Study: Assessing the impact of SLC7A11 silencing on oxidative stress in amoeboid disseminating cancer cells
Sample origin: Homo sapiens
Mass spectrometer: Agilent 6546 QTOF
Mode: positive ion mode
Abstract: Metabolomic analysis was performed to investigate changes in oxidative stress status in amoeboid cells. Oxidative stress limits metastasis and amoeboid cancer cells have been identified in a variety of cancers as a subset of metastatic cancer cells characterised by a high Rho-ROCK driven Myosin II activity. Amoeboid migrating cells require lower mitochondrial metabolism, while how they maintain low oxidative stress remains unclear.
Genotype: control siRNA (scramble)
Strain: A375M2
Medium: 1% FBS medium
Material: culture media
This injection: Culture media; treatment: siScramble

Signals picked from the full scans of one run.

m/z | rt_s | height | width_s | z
421.253 | 1145 | 1.3e4 | 11 | 1
354.407 | 1145 | 1.3e4 | 5 | -
382.314 | 1145 | 8.1e3 | 6 | -
241.176 | 1145 | 6.7e3 | 7 | -
321.260 | 1145 | 6.5e3 | 5 | -
299.217 | 1146 | 2.8e4 | 8 | 1
560.466 | 1146 | 7.0e3 | 54 | 1
428.370 | 1147 | 7.3e3 | 7 | -
351.175 | 1148 | 1.3e4 | 15 | 1
312.360 | 1149 | 4.6e4 | 7 | 1
400.376 | 1149 | 3.9e4 | 5 | 1
400.391 | 1149 | 7.3e3 | 7 | -
439.227 | 1150 | 1.0e4 | 14 | -
1051.855 | 1152 | 1.1e4 | 9 | 1
289.152 | 1153 | 3.8e4 | 6 | 1
465.242 | 1153 | 6.7e3 | 6 | -
319.222 | 1154 | 1.6e4 | 12 | 1
641.310 | 1154 | 1.5e4 | 15 | -
497.217 | 1155 | 7.6e3 | 6 | 1
556.396 | 1155 | 7.3e3 | 7 | -
451.227 | 1156 | 1.3e4 | 6 | 1
576.461 | 1156 | 7.1e3 | 39 | 1
431.312 | 1157 | 1.5e4 | 6 | 1
345.164 | 1157 | 1.3e4 | 7 | -
213.126 | 1158 | 1.4e4 | 7 | -
243.133 | 1159 | 1.7e4 | 7 | 1
241.120 | 1159 | 1.5e4 | 6 | 1
273.146 | 1159 | 1.2e4 | 7 | -
865.535 | 1159 | 1.2e4 | 5 | 1
305.172 | 1159 | 1.0e4 | 13 | -
533.362 | 1159 | 8.6e3 | 18 | -
577.388 | 1159 | 6.9e3 | 17 | -
351.133 | 1160 | 2.3e4 | 6 | 1
143.084 | 1162 | 1.0e4 | 11 | -
489.336 | 1163 | 9.4e3 | 15 | 1
388.388 | 1164 | 4.5e4 | 5 | 1
199.110 | 1164 | 1.4e4 | 6 | -
445.310 | 1165 | 1.6e4 | 14 | 1
227.105 | 1165 | 8.6e3 | 5 | -
498.304 | 1165 | 7.9e3 | 6 | -
419.201 | 1165 | 6.9e3 | 8 | -
415.206 | 1166 | 8.6e3 | 7 | -
584.483 | 1167 | 1.3e4 | 5 | 1
476.292 | 1167 | 7.5e3 | 6 | 2
564.333 | 1167 | 7.0e3 | 13 | 1
235.167 | 1168 | 4.9e4 | 6 | 1
189.126 | 1169 | 1.1e4 | 6 | -
929.595 | 1169 | 8.2e3 | 8 | 1
401.284 | 1170 | 1.6e4 | 13 | -
493.237 | 1170 | 1.4e4 | 8 | 1
249.183 | 1170 | 1.3e4 | 7 | -
313.233 | 1171 | 2.8e4 | 15 | -
567.274 | 1171 | 2.7e4 | 7 | 1
352.243 | 1171 | 2.0e4 | 6 | 1
885.569 | 1172 | 1.2e4 | 7 | 1
1085.778 | 1172 | 7.2e3 | 23 | -
357.259 | 1173 | 1.3e4 | 21 | -
465.243 | 1174 | 2.0e4 | 6 | 1
314.236 | 1174 | 6.8e3 | 12 | -
235.131 | 1175 | 2.0e4 | 9 | -
577.198 | 1175 | 6.8e3 | 4 | -
841.544 | 1176 | 1.9e4 | 6 | 1
813.561 | 1176 | 1.1e4 | 9 | 1
575.330 | 1176 | 1.0e4 | 7 | 1
471.289 | 1176 | 6.7e3 | 8 | -
534.446 | 1176 | 6.4e3 | 21 | -
340.391 | 1177 | 4.3e4 | 6 | 1
161.095 | 1177 | 2.8e4 | 8 | -
294.204 | 1177 | 2.4e4 | 8 | 1
315.134 | 1177 | 2.0e4 | 6 | 1
203.105 | 1177 | 1.9e4 | 8 | 1
277.177 | 1177 | 1.6e4 | 10 | 1
435.196 | 1177 | 9.3e3 | 8 | 1
179.105 | 1177 | 8.9e3 | 9 | -
607.239 | 1178 | 1.8e4 | 6 | 1
396.454 | 1178 | 8.5e3 | 6 | -
797.518 | 1180 | 2.6e4 | 7 | 1
792.563 | 1180 | 8.6e3 | 7 | 1
1070.805 | 1180 | 6.7e3 | 9 | -
801.490 | 1181 | 9.4e3 | 7 | 1
460.410 | 1181 | 7.3e3 | 7 | -
451.226 | 1182 | 6.8e3 | 16 | -
753.492 | 1183 | 3.9e4 | 7 | 1
748.536 | 1183 | 1.2e4 | 7 | 1
489.335 | 1184 | 8.1e3 | 5 | -
757.465 | 1185 | 1.4e4 | 7 | 1
479.294 | 1186 | 3.0e4 | 10 | 1
479.259 | 1186 | 1.5e4 | 6 | 1
437.191 | 1186 | 1.2e4 | 5 | -
399.235 | 1186 | 1.2e4 | 5 | -
416.261 | 1186 | 9.9e3 | 5 | 1
458.283 | 1186 | 8.0e3 | 5 | -
530.419 | 1186 | 6.6e3 | 4 | -
713.440 | 1187 | 1.6e4 | 6 | 1
497.211 | 1187 | 1.4e4 | 5 | -
704.510 | 1187 | 1.3e4 | 6 | 1
410.469 | 1187 | 1.1e4 | 4 | -
505.179 | 1188 | 2.5e4 | 5 | 1
395.204 | 1188 | 2.2e4 | 5 | 1
225.110 | 1188 | 9.4e3 | 5 | -
484.251 | 1189 | 3.7e4 | 5 | 1
1019.603 | 1189 | 1.8e4 | 6 | 1
526.273 | 1189 | 1.2e4 | 5 | 1
467.224 | 1189 | 7.7e3 | 6 | -
512.283 | 1189 | 6.8e3 | 6 | -
365.133 | 1190 | 2.1e4 | 11 | 1
565.228 | 1190 | 9.1e3 | 9 | 1
669.414 | 1191 | 2.7e4 | 6 | 1
660.485 | 1191 | 1.6e4 | 7 | 1
519.410 | 1191 | 1.3e4 | 5 | 1
664.458 | 1191 | 9.3e3 | 6 | -
480.401 | 1191 | 7.7e3 | 5 | 1
819.471 | 1193 | 1.6e4 | 5 | 1
321.142 | 1193 | 1.4e4 | 7 | -
593.289 | 1193 | 1.1e4 | 5 | -
620.432 | 1193 | 9.4e3 | 5 | -
597.233 | 1194 | 4.9e4 | 6 | 1
399.248 | 1194 | 4.7e4 | 5 | -
625.389 | 1194 | 3.3e4 | 6 | 1
475.227 | 1194 | 2.4e4 | 6 | -
616.459 | 1194 | 1.7e4 | 7 | 1
951.626 | 1194 | 1.3e4 | 6 | -
935.631 | 1194 | 1.2e4 | 6 | 1
445.253 | 1195 | 1.3e4 | 6 | 1
